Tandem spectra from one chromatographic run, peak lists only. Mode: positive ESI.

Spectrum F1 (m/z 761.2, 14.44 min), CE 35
m=598.6 i=100
m=580.6 i=30
m=742.6 i=25
m=562.6 i=6
m=640.6 i=5
m=460.8 i=3
m=724.6 i=2

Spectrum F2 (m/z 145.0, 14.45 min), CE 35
m=135.0 i=100

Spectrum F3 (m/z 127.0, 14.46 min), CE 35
m=126.5 i=100
m=127.5 i=1

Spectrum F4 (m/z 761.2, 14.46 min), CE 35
m=598.7 i=100
m=580.7 i=36
m=742.6 i=26
m=562.8 i=9
m=640.6 i=4
m=724.6 i=3
m=478.6 i=3

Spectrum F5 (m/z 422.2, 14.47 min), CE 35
m=242.6 i=100
m=242.0 i=20
m=404.0 i=20
m=224.6 i=12
m=206.7 i=2
m=403.0 i=2

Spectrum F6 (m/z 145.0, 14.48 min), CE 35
m=144.6 i=100

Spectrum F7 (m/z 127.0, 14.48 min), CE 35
m=126.6 i=100

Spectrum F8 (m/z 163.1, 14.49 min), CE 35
m=144.6 i=100

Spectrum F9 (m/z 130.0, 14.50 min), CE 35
m=121.0 i=100

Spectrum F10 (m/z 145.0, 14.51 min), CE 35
m=134.8 i=100

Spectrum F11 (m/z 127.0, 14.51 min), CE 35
m=126.6 i=100

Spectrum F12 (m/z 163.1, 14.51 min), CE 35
m=162.5 i=100

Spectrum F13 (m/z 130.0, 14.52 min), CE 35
m=121.1 i=100

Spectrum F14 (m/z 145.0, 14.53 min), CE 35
m=131.9 i=100

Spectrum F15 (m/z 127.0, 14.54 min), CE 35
m=126.6 i=100

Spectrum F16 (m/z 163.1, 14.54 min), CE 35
m=98.9 i=100

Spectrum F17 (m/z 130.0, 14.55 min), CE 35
m=121.1 i=100

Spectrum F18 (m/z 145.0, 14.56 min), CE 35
m=144.6 i=100

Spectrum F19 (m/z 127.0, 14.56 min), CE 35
m=126.6 i=100

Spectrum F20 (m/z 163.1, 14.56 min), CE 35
m=144.6 i=100

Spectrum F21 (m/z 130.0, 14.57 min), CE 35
m=120.9 i=100

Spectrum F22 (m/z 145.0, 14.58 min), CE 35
m=144.7 i=100
m=140.8 i=1

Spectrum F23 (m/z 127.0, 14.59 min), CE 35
m=126.5 i=100

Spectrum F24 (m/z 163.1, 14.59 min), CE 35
m=144.6 i=100

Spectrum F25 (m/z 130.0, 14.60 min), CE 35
m=121.1 i=100

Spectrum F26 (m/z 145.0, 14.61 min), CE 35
m=144.5 i=100

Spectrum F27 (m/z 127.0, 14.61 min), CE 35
m=126.7 i=100

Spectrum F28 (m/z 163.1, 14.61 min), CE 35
m=162.6 i=100

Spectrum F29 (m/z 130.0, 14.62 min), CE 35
m=121.0 i=100

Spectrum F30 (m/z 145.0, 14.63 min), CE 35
m=144.5 i=100

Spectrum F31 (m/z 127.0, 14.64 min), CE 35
m=126.6 i=100

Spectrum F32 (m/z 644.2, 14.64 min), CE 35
m=464.5 i=100
m=302.7 i=39
m=626.4 i=8
m=625.7 i=5

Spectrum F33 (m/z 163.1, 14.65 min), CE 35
m=145.1 i=100

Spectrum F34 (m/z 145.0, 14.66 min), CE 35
m=144.5 i=100

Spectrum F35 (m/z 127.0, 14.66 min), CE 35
m=126.5 i=100

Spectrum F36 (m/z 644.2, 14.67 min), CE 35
m=464.5 i=100
m=302.7 i=46
m=463.9 i=21
m=626.4 i=11
m=625.6 i=4
m=599.7 i=2

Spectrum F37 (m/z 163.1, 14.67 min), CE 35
m=144.6 i=100

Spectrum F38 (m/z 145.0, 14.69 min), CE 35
m=144.7 i=100
m=127.9 i=1
m=140.1 i=1

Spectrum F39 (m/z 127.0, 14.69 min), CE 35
m=126.5 i=100
m=127.5 i=1

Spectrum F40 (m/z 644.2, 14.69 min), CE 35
m=464.5 i=100
m=302.8 i=35
m=626.3 i=14

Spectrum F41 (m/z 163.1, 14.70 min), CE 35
m=162.5 i=100

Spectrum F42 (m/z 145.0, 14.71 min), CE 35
m=136.8 i=100

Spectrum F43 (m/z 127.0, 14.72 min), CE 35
m=126.6 i=100

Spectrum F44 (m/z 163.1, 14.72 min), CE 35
m=144.5 i=100
m=133.0 i=4

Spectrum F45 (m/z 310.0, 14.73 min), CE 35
m=292.7 i=100
m=281.8 i=24
m=304.0 i=19
m=282.7 i=11
m=178.9 i=11
m=301.3 i=7

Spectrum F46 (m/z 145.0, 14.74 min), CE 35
m=142.8 i=100

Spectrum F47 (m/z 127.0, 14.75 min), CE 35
m=124.2 i=100

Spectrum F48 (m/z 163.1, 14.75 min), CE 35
m=144.6 i=100

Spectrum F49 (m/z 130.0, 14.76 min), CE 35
m=129.5 i=100

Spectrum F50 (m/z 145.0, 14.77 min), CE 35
m=141.8 i=100
m=143.0 i=36

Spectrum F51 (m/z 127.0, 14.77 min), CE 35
m=126.6 i=100
m=113.9 i=1

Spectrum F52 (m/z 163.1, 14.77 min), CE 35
m=144.6 i=100

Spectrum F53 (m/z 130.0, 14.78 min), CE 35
m=126.0 i=100
m=120.9 i=33

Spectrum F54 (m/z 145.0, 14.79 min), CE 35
m=144.6 i=100

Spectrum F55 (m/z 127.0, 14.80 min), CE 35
m=126.6 i=100

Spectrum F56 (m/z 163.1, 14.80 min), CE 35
m=144.5 i=100

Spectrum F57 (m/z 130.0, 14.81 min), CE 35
m=121.1 i=100

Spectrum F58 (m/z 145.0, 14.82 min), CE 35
m=144.5 i=100

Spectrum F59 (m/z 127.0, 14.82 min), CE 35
m=126.6 i=100

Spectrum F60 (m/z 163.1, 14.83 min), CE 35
m=144.6 i=100

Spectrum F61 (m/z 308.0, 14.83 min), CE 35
m=266.2 i=100
m=298.9 i=63
m=244.9 i=40
m=292.0 i=18
m=305.2 i=16
m=286.9 i=13
m=234.8 i=11
m=198.9 i=11
m=155.9 i=7
m=212.0 i=6
m=277.7 i=6

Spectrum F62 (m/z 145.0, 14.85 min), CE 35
m=144.5 i=100

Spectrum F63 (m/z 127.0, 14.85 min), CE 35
m=126.6 i=100

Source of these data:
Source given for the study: Solanum lycopersicum
Instrument: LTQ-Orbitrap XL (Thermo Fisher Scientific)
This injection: organism: Solanum lycopersicum; cultivar: Micro-Tom; tissue: fruit; dev stage: stage 4 fruit; ecotype: Micro-Tom
Study: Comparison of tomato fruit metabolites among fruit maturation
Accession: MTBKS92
